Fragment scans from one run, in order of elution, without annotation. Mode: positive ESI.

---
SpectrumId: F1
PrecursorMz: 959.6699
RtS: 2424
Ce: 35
peak_list:
- [541.1053, 377]
- [875.6874, 691]
- [916.6223, 999]
- [923.5138, 266]

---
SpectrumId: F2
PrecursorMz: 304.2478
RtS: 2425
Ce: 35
peak_list:
- [169.0671, 41]
- [182.9698, 216]
- [185.0080, 39]
- [215.1534, 31]
- [240.9352, 886]
- [243.1160, 41]
- [246.2805, 28]
- [258.0551, 58]
- [262.9271, 342]
- [269.0186, 66]
- [280.7327, 44]
- [284.1409, 32]
- [286.1604, 540]
- [287.0054, 999]

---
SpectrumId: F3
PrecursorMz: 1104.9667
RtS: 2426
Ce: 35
peak_list:
- [1064.6449, 999]

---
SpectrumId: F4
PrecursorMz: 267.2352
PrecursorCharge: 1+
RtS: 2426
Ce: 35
peak_list:
- [111.0791, 80]
- [145.0708, 76]
- [149.0767, 83]
- [178.9770, 203]
- [207.1701, 107]
- [209.1095, 276]
- [211.0155, 165]
- [231.1802, 264]
- [235.0011, 430]
- [239.0908, 84]
- [249.1384, 999]
- [250.0708, 344]
- [250.9845, 185]
- [252.0963, 81]

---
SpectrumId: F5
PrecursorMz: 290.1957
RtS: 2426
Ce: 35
peak_list:
- [129.9601, 100]
- [185.2214, 86]
- [212.1840, 110]
- [215.1215, 100]
- [227.1053, 999]
- [232.0056, 93]
- [241.0827, 190]
- [244.2196, 192]
- [245.1609, 159]
- [249.0457, 382]
- [250.8329, 264]
- [255.0291, 132]
- [267.1203, 99]
- [273.2397, 323]

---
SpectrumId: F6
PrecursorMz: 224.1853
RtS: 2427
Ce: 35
peak_list:
- [164.9940, 29]
- [178.0592, 30]
- [182.8420, 787]
- [200.9058, 24]
- [207.1341, 999]
- [208.1128, 90]

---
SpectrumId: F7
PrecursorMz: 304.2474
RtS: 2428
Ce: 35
peak_list:
- [182.9648, 104]
- [185.0531, 45]
- [199.0433, 58]
- [213.1103, 31]
- [214.1058, 44]
- [240.9877, 879]
- [258.1887, 116]
- [258.9328, 151]
- [262.1723, 52]
- [262.9029, 351]
- [264.2477, 36]
- [272.9781, 39]
- [286.1931, 390]
- [286.9662, 999]

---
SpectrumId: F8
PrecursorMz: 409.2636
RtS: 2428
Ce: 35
peak_list:
- [251.9640, 130]
- [296.2349, 117]
- [309.1148, 145]
- [311.3057, 133]
- [321.0179, 353]
- [327.0990, 110]
- [342.1430, 96]
- [349.4035, 236]
- [363.2031, 124]
- [364.1225, 117]
- [367.9859, 635]
- [391.3032, 999]
- [392.8122, 748]
- [394.0351, 272]

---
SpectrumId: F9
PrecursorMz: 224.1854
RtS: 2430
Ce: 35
peak_list:
- [164.8591, 32]
- [178.0336, 21]
- [181.9422, 20]
- [182.9826, 683]
- [200.7827, 43]
- [203.8627, 22]
- [206.0090, 62]
- [207.0947, 999]
- [207.9554, 98]

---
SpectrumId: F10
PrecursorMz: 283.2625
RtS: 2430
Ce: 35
peak_list:
- [95.0039, 194]
- [97.0568, 59]
- [109.0060, 121]
- [121.0670, 70]
- [123.0226, 71]
- [134.9138, 192]
- [137.1564, 59]
- [149.0233, 146]
- [151.1611, 86]
- [163.0677, 88]
- [177.2148, 61]
- [241.2208, 73]
- [247.2775, 464]
- [265.2182, 999]

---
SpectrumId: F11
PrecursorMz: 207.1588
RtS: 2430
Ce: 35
peak_list:
- [88.9712, 180]
- [100.8741, 25]
- [107.0046, 26]
- [118.9771, 21]
- [123.1266, 23]
- [133.0343, 462]
- [137.0110, 24]
- [145.0705, 281]
- [151.0131, 999]
- [166.0031, 28]
- [179.1896, 23]
- [189.1136, 115]

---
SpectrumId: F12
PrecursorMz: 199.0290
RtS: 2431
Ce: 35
peak_list:
- [68.9905, 420]
- [81.0626, 472]
- [82.9972, 999]
- [92.9665, 373]
- [95.0225, 447]
- [96.9347, 916]
- [107.0290, 479]
- [110.9674, 686]
- [114.1046, 299]
- [121.0936, 563]
- [125.0939, 232]
- [128.1197, 282]
- [158.0083, 611]
- [181.1576, 512]

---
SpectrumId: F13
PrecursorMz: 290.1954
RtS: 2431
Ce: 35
peak_list:
- [110.9549, 109]
- [165.1016, 115]
- [171.9793, 100]
- [201.0994, 91]
- [213.1035, 96]
- [223.7772, 305]
- [226.9197, 999]
- [245.0067, 376]
- [246.9562, 148]
- [248.9880, 395]
- [255.1138, 306]
- [262.2554, 103]
- [272.0947, 493]
- [272.9854, 746]

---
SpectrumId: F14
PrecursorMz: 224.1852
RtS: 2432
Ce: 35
peak_list:
- [177.8722, 25]
- [181.1574, 21]
- [182.8991, 593]
- [200.8531, 33]
- [207.0910, 999]
- [208.0571, 74]

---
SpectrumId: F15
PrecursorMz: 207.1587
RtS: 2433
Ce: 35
peak_list:
- [88.9772, 204]
- [107.0221, 24]
- [132.9617, 485]
- [145.0641, 270]
- [151.0494, 999]
- [165.9125, 35]
- [189.1503, 71]

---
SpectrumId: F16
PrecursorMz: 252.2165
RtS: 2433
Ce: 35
peak_list:
- [150.9751, 84]
- [176.0940, 82]
- [182.0786, 26]
- [206.0454, 35]
- [207.0574, 999]
- [209.2343, 28]
- [211.0336, 339]
- [216.8891, 37]
- [228.9017, 87]
- [233.9965, 212]
- [234.7905, 47]
- [235.9345, 37]

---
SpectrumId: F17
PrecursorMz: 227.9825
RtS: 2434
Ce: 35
peak_list:
- [169.0680, 37]
- [170.0165, 22]
- [186.9678, 999]
- [209.0038, 82]
- [210.1451, 54]

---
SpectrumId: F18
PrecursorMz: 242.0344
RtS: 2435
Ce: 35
peak_list:
- [81.0455, 46]
- [106.9692, 47]
- [109.0570, 127]
- [135.1368, 50]
- [136.1573, 51]
- [195.8361, 53]
- [197.0194, 50]
- [200.8721, 999]
- [205.2531, 190]
- [211.1147, 73]
- [213.9874, 100]
- [223.0802, 204]
- [224.1352, 669]
- [225.1284, 39]

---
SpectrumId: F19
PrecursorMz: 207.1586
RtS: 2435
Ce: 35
peak_list:
- [88.9834, 255]
- [107.0940, 32]
- [133.0896, 486]
- [144.9426, 343]
- [151.0023, 999]
- [162.9155, 33]
- [166.0567, 27]
- [189.0810, 69]
- [191.0713, 21]

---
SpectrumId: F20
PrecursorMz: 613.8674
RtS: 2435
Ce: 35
peak_list:
- [304.2228, 224]
- [357.1950, 373]
- [378.0753, 848]
- [380.8939, 476]
- [387.7512, 220]
- [483.9121, 377]
- [497.5514, 552]
- [531.1257, 347]
- [541.5086, 999]
- [561.5414, 498]
- [565.3021, 420]
- [576.1015, 656]

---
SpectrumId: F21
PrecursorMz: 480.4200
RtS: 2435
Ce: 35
peak_list:
- [259.0977, 136]
- [280.8885, 316]
- [284.2933, 135]
- [286.3251, 290]
- [381.0232, 251]
- [382.2341, 317]
- [399.0623, 198]
- [405.1130, 690]
- [417.4919, 525]
- [418.4439, 213]
- [434.7136, 187]
- [445.0173, 187]
- [462.3159, 999]
- [462.9491, 432]

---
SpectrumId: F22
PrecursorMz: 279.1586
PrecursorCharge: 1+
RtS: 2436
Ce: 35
peak_list:
- [148.9644, 349]
- [167.0369, 43]
- [204.8281, 999]
- [233.0296, 33]
- [243.1640, 32]
- [261.0811, 94]

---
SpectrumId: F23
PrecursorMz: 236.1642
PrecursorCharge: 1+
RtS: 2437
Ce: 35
peak_list:
- [150.9427, 104]
- [166.0143, 999]
- [221.0813, 36]

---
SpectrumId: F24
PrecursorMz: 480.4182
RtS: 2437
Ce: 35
peak_list:
- [241.0449, 320]
- [304.2125, 361]
- [305.0078, 206]
- [349.9826, 174]
- [358.6917, 269]
- [366.2219, 172]
- [416.7946, 205]
- [418.1026, 290]
- [433.8530, 237]
- [444.1950, 258]
- [444.9120, 206]
- [453.1447, 165]
- [462.2657, 999]
- [463.0599, 595]

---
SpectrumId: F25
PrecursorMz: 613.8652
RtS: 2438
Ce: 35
peak_list:
- [220.9403, 306]
- [270.0117, 130]
- [283.1935, 293]
- [355.2169, 157]
- [523.3491, 157]
- [529.3970, 148]
- [554.7066, 224]
- [568.1143, 237]
- [596.3329, 999]

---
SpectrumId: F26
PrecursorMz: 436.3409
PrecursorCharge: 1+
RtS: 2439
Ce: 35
peak_list:
- [278.9888, 46]
- [390.9190, 999]
- [418.2121, 47]

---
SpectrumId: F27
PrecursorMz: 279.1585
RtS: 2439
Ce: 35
peak_list:
- [108.9809, 26]
- [136.9237, 25]
- [148.9305, 466]
- [167.0095, 52]
- [201.1154, 35]
- [204.9258, 999]
- [237.9993, 37]
- [243.2939, 23]
- [261.1704, 163]

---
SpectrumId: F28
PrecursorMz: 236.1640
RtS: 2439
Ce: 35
peak_list:
- [151.0645, 92]
- [166.0389, 999]
- [221.0951, 31]

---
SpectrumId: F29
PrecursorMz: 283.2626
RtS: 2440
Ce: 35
peak_list:
- [95.0171, 200]
- [109.0713, 178]
- [120.9737, 160]
- [123.0432, 95]
- [134.9957, 258]
- [149.0546, 121]
- [163.1812, 63]
- [169.1255, 57]
- [177.2005, 91]
- [213.1461, 100]
- [237.1131, 64]
- [241.1046, 132]
- [247.2114, 600]
- [265.2338, 999]

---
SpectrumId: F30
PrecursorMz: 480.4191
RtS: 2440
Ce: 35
peak_list:
- [148.9892, 192]
- [183.2061, 189]
- [251.0447, 189]
- [306.1508, 225]
- [378.1586, 756]
- [399.1652, 568]
- [421.8935, 433]
- [423.2296, 303]
- [435.5262, 297]
- [441.8260, 297]
- [443.8010, 999]
- [462.3673, 529]
- [463.4671, 368]
- [464.9621, 207]

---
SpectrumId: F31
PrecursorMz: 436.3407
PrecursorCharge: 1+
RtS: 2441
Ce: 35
peak_list:
- [148.9079, 51]
- [391.0075, 999]
- [417.8746, 34]

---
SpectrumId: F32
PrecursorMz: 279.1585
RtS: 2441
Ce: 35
peak_list:
- [148.9422, 349]
- [167.0667, 41]
- [201.0710, 28]
- [204.9769, 999]
- [243.1938, 21]
- [261.1737, 67]

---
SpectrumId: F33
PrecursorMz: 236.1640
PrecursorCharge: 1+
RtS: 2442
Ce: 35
peak_list:
- [150.9240, 71]
- [166.0160, 999]
- [221.1343, 29]

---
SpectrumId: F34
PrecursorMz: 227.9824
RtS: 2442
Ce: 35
peak_list:
- [169.9408, 20]
- [186.9244, 999]
- [190.9703, 36]
- [192.1472, 27]
- [209.1228, 92]
- [210.0820, 101]
- [211.0499, 22]

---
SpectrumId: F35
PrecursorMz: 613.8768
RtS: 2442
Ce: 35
peak_list:
- [486.0274, 477]
- [527.9400, 592]
- [539.4795, 296]
- [554.3681, 543]
- [559.8113, 824]
- [577.8472, 937]
- [595.6074, 999]
- [610.9948, 417]

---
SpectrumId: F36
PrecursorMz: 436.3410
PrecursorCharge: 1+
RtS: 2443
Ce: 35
peak_list:
- [260.8409, 30]
- [278.8600, 32]
- [390.2645, 64]
- [391.0553, 999]
- [391.6955, 24]
- [418.1220, 31]

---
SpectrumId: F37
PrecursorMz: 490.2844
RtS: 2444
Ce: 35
peak_list:
- [455.1722, 93]
- [473.1788, 999]

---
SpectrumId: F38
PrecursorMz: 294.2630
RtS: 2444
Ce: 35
peak_list:
- [231.0826, 28]
- [249.1290, 999]
- [253.0265, 55]
- [276.2669, 89]
- [277.1667, 34]

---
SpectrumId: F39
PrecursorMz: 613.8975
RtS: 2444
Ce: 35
peak_list:
- [359.1558, 689]
- [559.7477, 679]
- [567.4612, 348]
- [575.6849, 348]
- [577.8301, 417]
- [582.2298, 999]
- [595.9719, 638]

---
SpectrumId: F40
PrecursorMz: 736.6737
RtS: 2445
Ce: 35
peak_list:
- [572.5949, 277]
- [600.3333, 238]
- [623.4952, 274]
- [640.7993, 272]
- [655.4687, 999]
- [690.4947, 435]
- [693.1891, 148]

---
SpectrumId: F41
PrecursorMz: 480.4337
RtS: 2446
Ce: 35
peak_list:
- [227.1568, 481]
- [280.1798, 182]
- [297.2286, 135]
- [337.2444, 338]
- [421.3418, 999]
- [433.7548, 519]
- [435.0691, 411]
- [438.9015, 322]
- [442.1400, 151]
- [446.0038, 166]
- [449.0186, 244]
- [459.8965, 470]
- [462.3582, 377]
- [463.1505, 150]

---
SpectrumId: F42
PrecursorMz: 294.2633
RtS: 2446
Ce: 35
peak_list:
- [172.9958, 39]
- [249.0120, 999]
- [276.1042, 74]

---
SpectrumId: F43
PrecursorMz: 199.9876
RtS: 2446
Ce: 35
peak_list:
- [82.8969, 23]
- [111.0560, 20]
- [158.8848, 999]
- [181.0779, 40]
- [182.0617, 33]
- [183.0511, 42]

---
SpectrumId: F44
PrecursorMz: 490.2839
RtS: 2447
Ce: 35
peak_list:
- [264.8249, 23]
- [455.1533, 102]
- [472.0616, 29]
- [473.2625, 999]

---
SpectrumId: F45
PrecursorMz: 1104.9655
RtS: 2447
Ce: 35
peak_list:
- [834.4995, 999]

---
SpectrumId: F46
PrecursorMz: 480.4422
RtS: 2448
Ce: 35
peak_list:
- [270.0913, 475]
- [287.2055, 279]
- [318.0357, 228]
- [379.3134, 429]
- [385.0385, 202]
- [392.2916, 215]
- [407.0694, 247]
- [416.9549, 265]
- [444.8079, 244]
- [454.5560, 394]
- [460.2255, 228]
- [461.7044, 999]
- [463.0668, 435]
- [464.1184, 254]

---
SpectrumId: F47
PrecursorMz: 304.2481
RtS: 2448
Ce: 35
peak_list:
- [168.9649, 51]
- [183.0603, 459]
- [197.8349, 57]
- [198.9638, 77]
- [223.0017, 53]
- [241.0301, 864]
- [257.1082, 73]
- [257.9741, 79]
- [258.8747, 84]
- [262.0064, 99]
- [263.0020, 305]
- [268.9537, 209]
- [286.1135, 322]
- [286.9319, 999]

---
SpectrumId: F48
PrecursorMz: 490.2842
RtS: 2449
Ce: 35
peak_list:
- [367.2748, 24]
- [454.9820, 46]
- [472.5525, 60]
- [473.2452, 999]

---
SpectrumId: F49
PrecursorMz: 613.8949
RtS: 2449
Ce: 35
peak_list:
- [298.7099, 148]
- [318.0845, 850]
- [327.9935, 160]
- [357.4322, 116]
- [358.2664, 213]
- [410.2885, 300]
- [465.9482, 213]
- [505.1683, 126]
- [567.7521, 314]
- [575.9405, 999]
- [586.6198, 277]
- [596.0169, 612]

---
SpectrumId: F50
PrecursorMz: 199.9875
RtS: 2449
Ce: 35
peak_list:
- [83.0151, 33]
- [98.0494, 24]
- [158.9053, 999]
- [182.0281, 55]
- [183.1180, 33]

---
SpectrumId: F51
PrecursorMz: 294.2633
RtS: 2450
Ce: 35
peak_list:
- [231.1323, 23]
- [249.0081, 999]
- [275.9559, 104]
- [276.9423, 38]

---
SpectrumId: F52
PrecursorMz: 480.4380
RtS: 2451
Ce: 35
peak_list:
- [166.1184, 348]
- [280.9241, 470]
- [337.8200, 203]
- [349.6861, 241]
- [361.0036, 203]
- [384.1842, 240]
- [392.8901, 280]
- [421.4578, 311]
- [435.0867, 398]
- [439.4138, 227]
- [443.2126, 999]
- [445.3683, 330]
- [462.2395, 774]
- [463.1035, 633]

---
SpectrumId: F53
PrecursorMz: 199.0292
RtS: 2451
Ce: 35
peak_list:
- [69.0111, 441]
- [81.0082, 467]
- [83.0262, 849]
- [85.9894, 245]
- [93.0615, 434]
- [95.0288, 437]
- [97.0785, 828]
- [100.0723, 290]
- [107.0895, 544]
- [111.0371, 538]
- [120.9798, 500]
- [128.1698, 347]
- [157.9292, 999]
- [181.1737, 500]

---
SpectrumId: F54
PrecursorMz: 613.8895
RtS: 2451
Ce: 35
peak_list:
- [358.0199, 127]
- [450.3809, 246]
- [485.9975, 119]
- [515.2570, 295]
- [568.0909, 137]
- [577.3855, 999]
- [595.3544, 146]
- [596.1633, 472]

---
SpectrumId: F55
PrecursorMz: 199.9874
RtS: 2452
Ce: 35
peak_list:
- [84.0340, 26]
- [96.9166, 29]
- [98.0153, 21]
- [111.0406, 30]
- [111.9962, 20]
- [158.8527, 999]
- [181.1258, 25]
- [182.0533, 51]
- [183.0313, 58]

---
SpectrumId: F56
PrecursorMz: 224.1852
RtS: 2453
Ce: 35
peak_list:
- [177.9696, 25]
- [182.9320, 694]
- [193.0307, 25]
- [200.9429, 35]
- [206.1380, 64]
- [207.1262, 999]
- [208.1010, 59]

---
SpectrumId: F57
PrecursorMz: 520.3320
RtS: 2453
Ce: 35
peak_list:
- [415.3435, 23]
- [503.2708, 999]

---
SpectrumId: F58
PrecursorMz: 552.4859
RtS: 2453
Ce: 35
peak_list:
- [187.2128, 222]
- [264.2882, 205]
- [294.2114, 396]
- [435.7205, 328]
- [480.8538, 206]
- [494.1907, 629]
- [495.2684, 206]
- [510.0699, 293]
- [510.9603, 223]
- [532.0010, 188]
- [534.2804, 999]
- [535.3919, 777]

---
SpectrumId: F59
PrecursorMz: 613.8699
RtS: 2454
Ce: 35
peak_list:
- [204.1177, 236]
- [348.0125, 167]
- [397.2957, 207]
- [484.0250, 235]
- [534.1517, 399]
- [554.4802, 256]
- [568.7355, 999]
- [596.9864, 294]

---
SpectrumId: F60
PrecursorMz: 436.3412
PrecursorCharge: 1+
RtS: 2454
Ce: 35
peak_list:
- [149.0478, 44]
- [261.1215, 55]
- [266.1717, 27]
- [280.1316, 27]
- [322.9729, 30]
- [391.2203, 511]
- [392.1570, 999]
- [395.6732, 102]
- [419.1492, 95]
- [425.1409, 31]

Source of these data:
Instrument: LTQ-FT (Thermo Fisher Scientific)
This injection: blank or medium control
Dataset: LC-MS analysis of parsley
Repository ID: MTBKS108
